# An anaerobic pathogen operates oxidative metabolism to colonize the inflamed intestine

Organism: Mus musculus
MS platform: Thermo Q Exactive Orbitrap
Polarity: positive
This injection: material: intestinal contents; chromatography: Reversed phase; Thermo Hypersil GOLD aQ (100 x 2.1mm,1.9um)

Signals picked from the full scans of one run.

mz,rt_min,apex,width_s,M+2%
84.0812,0.02,2.3e7,1,-
84.0812,0.03,2.3e7,2,-
84.0812,0.06,2.2e7,2,-
84.0812,0.08,2.5e7,2,-
84.0812,0.10,2.3e7,1,-
84.0812,0.11,2.4e7,1,-
84.0812,0.15,2.4e7,3,-
84.0812,0.18,2.4e7,2,-
84.0812,0.19,2.4e7,2,-
84.0812,0.22,2.4e7,2,-
84.0812,0.23,2.3e7,1,-
84.0812,0.24,2.5e7,1,-
84.0812,0.25,2.3e7,1,-
84.0812,0.30,2.4e7,2,-
84.0812,0.32,2.4e7,1,-
84.0812,0.35,2.3e7,2,-
84.0812,0.38,2.3e7,2,-
84.0812,0.39,2.2e7,1,-
84.0812,0.40,2.4e7,1,-
84.0812,0.43,2.6e7,1,-
84.0812,0.44,2.5e7,1,-
84.0812,0.47,2.3e7,2,-
84.0812,0.49,2.5e7,3,-
84.0812,0.53,2.1e7,1,-
84.0812,0.54,2.3e7,1,-
84.0812,0.54,2.4e7,2,-
84.0812,0.58,2.5e7,3,-
84.0812,0.62,2.5e7,1,-
84.0812,0.64,2.4e7,1,-
84.0812,0.66,2.2e7,2,-
84.0812,0.66,2.3e7,1,-
84.0812,0.68,2.6e7,2,-
84.0812,0.70,2.3e7,1,-
84.0812,0.72,2.3e7,2,-
84.0812,0.74,2.5e7,3,-
84.0812,0.80,2.3e7,2,-
146.1652,0.82,9.7e6,2,-
84.0812,0.83,2.3e7,2,-
82.5376,0.86,6.1e7,1,-
73.5317,0.86,2.6e7,1,-
146.1652,0.87,3.5e7,3,-
151.0353,0.87,2.8e7,1,-
83.5363,0.87,1.2e7,1,-
100.0245,0.87,8.8e6,1,-
128.0192,0.87,1.8e7,2,-
110.0086,0.87,3.0e7,1,-
90.5262,0.87,1.4e7,1,-
82.5375,0.88,1.1e8,1,-
94.0453,0.88,1.8e7,2,-
125.9862,0.88,1.7e7,2,-
110.0086,0.89,5.1e7,3,1
151.0353,0.89,4.7e7,1,-
90.5262,0.89,2.3e7,1,-
73.5317,0.90,5.6e7,1,-
110.0086,0.90,4.5e7,1,18
82.0143,0.90,2.0e7,4,20
100.0245,0.90,1.5e7,4,17
82.5375,0.90,1.5e8,2,-
73.5317,0.90,7.1e7,1,-
128.0192,0.90,3.3e7,2,15
94.0453,0.90,2.5e7,1,-
125.9862,0.90,2.3e7,3,-
83.0380,0.90,2.1e7,2,-
74.0321,0.90,8.9e6,3,-
110.0086,0.91,5.6e7,1,16
90.5262,0.91,2.9e7,4,-
81.5211,0.91,2.5e7,3,2
84.9601,0.91,1.3e7,4,-
70.0126,0.91,1.3e7,4,-
167.0129,0.91,8.8e6,3,-
128.0192,0.91,3.2e7,2,15
123.0402,0.91,8.9e6,5,-
83.5363,0.92,2.4e7,4,-
83.0388,0.92,2.0e7,4,-
74.5305,0.92,9.7e6,5,-
110.0086,0.92,5.4e7,3,17
147.1128,0.92,4.5e7,1,-
82.5375,0.93,1.4e8,1,-
82.5376,0.94,1.1e8,1,-
130.0863,0.94,1.6e7,2,-
175.1190,0.95,3.7e7,4,-
90.9770,0.98,1.8e7,1,-
226.9515,0.99,2.2e7,2,1
122.9244,0.99,9.5e6,2,-
242.9255,1.00,2.7e7,3,7
90.9770,1.00,2.2e7,2,-
175.1191,1.01,3.4e7,1,-
122.9245,1.01,1.2e7,1,-
258.8994,1.01,1.3e7,3,14
151.6256,1.01,1.1e7,1,-
188.1758,1.01,2.2e7,2,-
104.1070,1.02,3.1e7,1,-
162.6165,1.02,1.6e7,1,-
302.2437,1.02,3.4e7,2,1
265.1117,1.02,1.9e7,2,5
104.1070,1.03,1.3e8,2,-
148.0605,1.03,1.7e7,1,-
219.0266,1.03,1.4e7,2,6
104.1070,1.04,1.5e8,1,-
151.6256,1.04,9.2e7,2,-
175.1190,1.04,5.5e7,2,1
90.0553,1.04,1.8e7,1,-
130.0499,1.04,1.1e7,1,-
246.1812,1.04,8.7e6,3,-
170.0424,1.04,2.3e7,2,-
203.0526,1.04,2.0e7,1,-
102.0550,1.04,9.8e6,1,-
132.0767,1.04,4.1e7,1,-
203.1503,1.04,1.6e7,2,3
172.1193,1.04,1.5e7,2,-
176.1029,1.04,9.3e6,1,-
130.0499,1.05,4.7e7,2,-
90.0553,1.05,3.8e7,2,-
134.0447,1.05,2.6e7,1,19
120.0655,1.05,1.6e7,2,-
162.1125,1.05,1.4e7,2,-
126.0219,1.05,9.0e6,3,-
114.0661,1.05,5.6e8,1,-
115.0694,1.05,2.4e7,2,-
149.0638,1.05,2.0e7,3,-
84.0448,1.05,1.9e7,3,-
276.1189,1.05,9.4e6,3,-
227.1251,1.06,7.1e7,2,20
114.0661,1.06,5.2e8,2,13
335.0636,1.06,1.3e7,3,-
132.0768,1.07,1.3e8,3,-
146.1176,1.07,1.1e8,1,-
189.1234,1.07,2.2e7,1,-
255.0975,1.08,4.4e7,2,-
161.0921,1.08,3.1e7,3,-
116.0705,1.08,9.4e7,1,1
148.1332,1.08,1.5e7,2,-
204.0867,1.08,1.3e7,4,-
123.0552,1.08,1.0e7,2,-
116.0705,1.09,8.9e7,2,1
189.1234,1.09,2.7e7,1,-
118.0861,1.09,7.5e7,1,-
176.0918,1.09,2.3e7,2,-
101.0598,1.10,2.2e7,1,-
244.0928,1.10,2.3e7,3,-
131.1179,1.10,1.4e7,3,-
112.0504,1.10,1.2e7,2,-
118.0861,1.11,3.2e8,1,-
101.0598,1.11,5.4e7,2,-
100.0758,1.11,3.5e7,2,-
202.0823,1.11,1.6e7,3,-
124.0393,1.11,1.1e7,3,-
118.0862,1.12,2.8e8,1,-
256.0815,1.12,7.5e7,3,1
84.0812,1.13,2.4e7,9,-
152.0567,1.13,1.1e7,3,-
141.0659,1.13,2.5e7,1,-
154.0975,1.13,2.4e7,2,-
160.1333,1.14,2.0e7,1,-
139.0502,1.15,2.3e7,1,-
361.1715,1.15,1.4e7,5,-
132.1131,1.15,1.2e7,1,-
161.1365,1.15,1.2e7,1,-
132.1131,1.16,2.2e7,2,-
189.1234,1.16,1.1e7,2,-
130.0863,1.16,1.6e7,1,-
146.0924,1.16,1.1e7,3,-
118.0861,1.17,1.3e8,3,-
130.0863,1.18,3.2e7,2,-
126.1365,1.18,5.9e7,2,1
72.0808,1.18,2.0e7,2,-
80.1313,1.18,9.5e6,2,-
118.0861,1.18,1.2e8,2,-
245.1496,1.19,1.8e7,3,-
137.0459,1.20,1.8e7,1,-
137.0458,1.22,3.9e7,2,-
84.0812,1.23,1.9e7,1,-
137.0459,1.24,3.1e7,2,-
124.0393,1.24,2.7e7,1,-
84.0812,1.24,1.8e7,1,-
124.0393,1.25,3.2e7,1,-
84.0812,1.25,2.0e7,2,-
139.0502,1.25,1.5e7,3,-
229.1547,1.26,1.4e7,6,-
124.0393,1.26,3.0e7,1,-
124.0394,1.27,2.5e7,1,-
124.0393,1.28,2.4e7,2,-
139.0503,1.28,1.3e7,2,-
84.0812,1.29,2.1e7,2,-
118.0861,1.30,1.9e7,4,-
84.0813,1.30,2.2e7,1,-
130.0863,1.30,9.6e6,2,-
84.0812,1.32,2.2e7,2,-
150.0584,1.32,1.2e7,3,5
130.0863,1.32,1.1e7,2,-
126.1364,1.32,9.7e6,4,-
118.0861,1.33,2.3e7,2,-
84.0812,1.33,2.2e7,1,-
118.0861,1.34,2.5e7,1,-
84.0812,1.34,2.4e7,6,-
118.0862,1.35,2.6e7,1,-
124.0393,1.35,1.3e7,2,-
118.0861,1.36,2.4e7,2,-
255.1339,1.37,1.3e7,2,-
383.2287,1.39,1.5e7,2,2
